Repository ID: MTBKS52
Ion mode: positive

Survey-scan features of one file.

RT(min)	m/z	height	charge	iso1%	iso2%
15.63	494.481	8.1e1	-	-	-
15.63	728.717	3.8e1	-	-	-
15.63	665.743	3.2e1	-	-	-
15.63	103.960	2.0e1	-	-	-
15.64	553.551	1.0e2	-	-	-
15.64	605.596	1.0e2	-	-	-
15.64	609.636	8.6e1	-	-	-
15.64	686.675	6.8e1	-	-	-
15.64	141.000	6.2e1	-	-	-
15.64	145.963	4.0e1	-	-	-
15.64	768.706	2.7e1	-	-	-
15.64	614.588	9.6e1	-	-	-
15.64	677.686	4.2e1	-	-	-
15.64	306.911	1.7e1	-	-	-
15.65	144.989	9.4e1	-	-	-
15.65	615.559	5.3e1	-	-	-
15.67	508.497	1.2e2	-	-	-
15.67	676.691	9.4e1	-	-	-
15.67	593.585	8.1e1	-	-	-
15.67	556.556	8.0e1	-	-	-
15.67	385.353	6.9e1	-	-	-
15.67	649.668	6.8e1	-	-	-
15.67	617.581	6.8e1	-	-	-
15.67	585.655	1.9e1	-	-	-
15.67	185.983	1.5e1	-	-	-
15.68	660.665	1.1e2	-	-	-
15.68	638.647	1.0e2	-	-	-
15.68	647.627	6.7e1	-	-	-
15.68	141.004	5.4e1	-	-	-
15.68	668.578	3.1e1	-	-	-
15.68	659.604	2.8e1	-	-	-
15.69	223.996	9.5e1	-	-	-
15.69	498.515	9.4e1	-	-	-
15.69	586.548	9.0e1	-	-	-
15.69	565.568	1.0e2	-	-	-
15.69	678.700	9.2e1	-	-	-
15.70	579.575	1.1e2	-	-	-
15.70	549.534	8.0e1	-	-	-
15.70	633.634	7.7e1	-	-	-
15.70	719.721	2.9e1	-	-	-
15.71	651.688	6.2e1	-	-	-
15.71	687.675	4.1e1	-	-	-
15.72	670.633	6.2e1	-	-	-
15.72	521.508	5.2e1	-	-	-
15.72	491.443	2.0e1	-	-	-
15.73	136.067	1.5e1	-	-	-
15.74	644.621	1.1e2	1	59	-
15.74	537.536	8.7e1	-	-	-
15.74	112.520	6.4e1	-	-	-
15.74	478.431	2.8e1	-	-	-
15.75	718.717	5.2e1	-	-	-
15.75	630.603	1.2e2	-	-	-
15.75	600.564	1.0e2	-	-	-
15.75	407.335	6.8e1	-	-	-
15.75	673.653	5.0e1	-	-	-
15.75	499.515	4.0e1	-	-	-
15.75	495.466	3.5e1	-	-	-
15.76	560.541	1.1e2	-	-	-
15.76	635.640	9.0e1	-	-	-
15.77	581.592	9.8e1	-	-	-
15.77	682.569	1.7e1	-	-	-
15.78	671.640	3.6e1	-	-	-
15.79	512.530	1.1e2	-	-	-
15.79	661.666	6.3e1	-	-	-
15.80	539.541	1.1e2	-	-	-
15.80	551.542	1.0e2	-	-	-
15.80	676.683	9.8e1	-	-	-
15.80	141.001	6.2e1	-	-	-
15.80	698.658	4.8e1	-	-	-
15.80	146.982	4.4e1	-	-	-
15.80	485.334	4.0e1	-	-	-
15.80	114.015	1.6e1	-	-	-
15.80	607.608	8.7e1	-	-	-
15.80	692.704	7.7e1	-	-	-
15.80	112.523	6.9e1	-	-	-
15.80	141.962	6.2e1	-	-	-
15.80	514.531	5.7e1	-	-	-
15.81	577.562	1.0e2	-	-	-
15.81	556.578	8.2e1	-	-	-
15.81	530.473	6.1e1	-	-	-
15.81	110.021	5.1e1	-	-	-
15.81	684.630	4.8e1	-	-	-
15.81	397.248	3.0e1	-	-	-
15.81	100.016	2.6e1	-	-	-
15.82	546.515	1.2e2	-	-	-
15.82	144.990	1.0e2	-	-	-
15.82	688.688	7.5e1	-	-	-
15.82	521.498	5.8e1	-	-	-
15.83	658.637	9.0e1	-	-	-
15.83	635.628	8.9e1	-	-	-
15.83	571.491	2.6e1	-	-	-
15.84	182.977	8.2e1	-	-	-
15.84	186.986	7.4e1	-	-	-
15.84	704.700	7.3e1	-	-	-
15.84	689.689	5.8e1	-	-	-
15.84	714.689	5.6e1	-	-	-
15.84	103.962	2.5e1	-	-	-
15.85	605.596	1.0e2	-	-	-
15.85	529.384	3.4e1	-	-	-
15.85	745.740	2.6e1	-	-	-
15.85	579.575	1.2e2	-	-	-
15.85	146.989	5.0e1	-	-	-
15.86	553.565	1.1e2	-	-	-
15.86	223.996	7.8e1	-	-	-
15.86	102.097	2.3e1	-	-	-
15.87	539.554	9.0e1	-	-	-
15.87	528.541	5.9e1	-	-	-
15.87	470.482	4.0e1	-	-	-
15.88	560.530	1.1e2	-	-	-
15.88	720.731	5.3e1	-	-	-
15.88	480.434	4.2e1	-	-	-
15.90	511.505	5.7e1	-	-	-
15.90	145.957	3.1e1	-	-	-
15.90	693.632	2.5e1	-	-	-
15.90	427.302	2.4e1	-	-	-
15.91	619.605	1.0e2	-	-	-
15.91	492.476	4.3e1	-	-	-
15.91	577.556	1.1e2	-	-	-
15.91	605.584	1.0e2	-	-	-
15.91	669.619	4.1e1	-	-	-
15.92	705.751	3.1e1	-	-	-
15.93	534.519	1.1e2	-	-	-
15.93	652.657	1.1e2	-	-	-
15.93	658.637	1.0e2	1	61	-
15.93	494.475	7.7e1	-	-	-
15.94	512.527	1.2e2	-	-	-
15.94	581.591	1.2e2	-	-	-
15.94	441.324	6.1e1	-	-	-
15.94	667.683	5.2e1	-	-	-
15.95	656.620	8.7e1	-	-	-
15.95	112.522	4.6e1	-	-	-
15.96	626.616	9.7e1	-	-	-
15.96	141.963	7.2e1	-	-	-
15.96	544.507	6.7e1	-	-	-
15.96	527.552	6.6e1	-	-	-
15.96	113.018	3.6e1	-	-	-
15.97	525.514	7.8e1	-	-	-
15.97	575.527	7.5e1	-	-	-
15.98	555.574	8.1e1	-	-	-
15.98	597.629	6.9e1	-	-	-
15.98	705.701	4.8e1	-	-	-
15.99	141.969	7.7e1	-	-	-
15.99	532.494	7.2e1	-	-	-
15.99	523.489	4.8e1	-	-	-
15.99	547.460	3.8e1	-	-	-
15.99	744.714	3.7e1	-	-	-
16.00	143.960	5.8e1	-	-	-
16.01	598.605	8.6e1	-	-	-
16.01	547.507	5.7e1	-	-	-
16.01	682.668	4.3e1	-	-	-
16.01	681.718	4.1e1	-	-	-
16.01	265.962	3.5e1	-	-	-
16.02	563.543	9.4e1	-	-	-
16.02	687.695	4.1e1	-	-	-
16.02	443.327	3.2e1	-	-	-
16.02	727.676	2.7e1	-	-	-
16.02	510.506	1.2e2	-	-	-
16.02	688.683	9.9e1	-	-	-
16.02	158.972	6.7e1	-	-	-
16.02	702.672	5.7e1	-	-	-
16.02	657.613	5.5e1	-	-	-
16.02	110.022	4.6e1	-	-	-
16.02	505.452	3.2e1	-	-	-
16.03	498.507	9.5e1	-	-	-
16.03	527.548	5.4e1	-	-	-
16.04	553.552	9.2e1	-	-	-
16.04	146.987	5.4e1	-	-	-
16.05	614.577	1.0e2	-	-	-
16.05	689.687	5.6e1	-	-	-
16.06	577.559	1.0e2	-	-	-
16.06	690.700	9.9e1	-	-	-
16.06	710.640	3.7e1	-	-	-
16.06	452.418	2.3e1	-	-	-
16.07	508.500	1.0e2	-	-	-
16.07	716.709	5.7e1	-	-	-
16.07	567.571	1.1e2	-	-	-
16.07	678.696	1.1e2	-	-	-
16.07	226.959	1.1e2	-	-	-
16.07	603.583	9.4e1	-	-	-
16.07	362.924	2.9e1	-	-	-
16.08	637.665	7.6e1	-	-	-
16.08	645.614	6.5e1	-	-	-
16.08	720.731	6.0e1	-	-	-
16.09	658.635	1.1e2	-	-	-
16.09	693.728	4.8e1	-	-	-
16.10	702.699	8.6e1	-	-	-
16.10	640.625	8.0e1	-	-	-
16.11	339.332	2.3e1	-	-	-
16.12	686.654	9.1e1	-	-	-
16.12	143.963	4.5e1	-	-	-
16.12	566.896	3.8e1	-	-	-
16.13	676.686	1.1e2	-	-	-
16.13	561.525	6.7e1	-	-	-
16.13	547.499	5.1e1	-	-	-
16.13	113.018	3.5e1	-	-	-
16.13	529.427	2.6e1	-	-	-
16.13	158.971	6.9e1	-	-	-
16.13	110.023	4.2e1	-	-	-
16.13	100.508	3.8e1	-	-	-
16.13	740.774	2.6e1	-	-	-
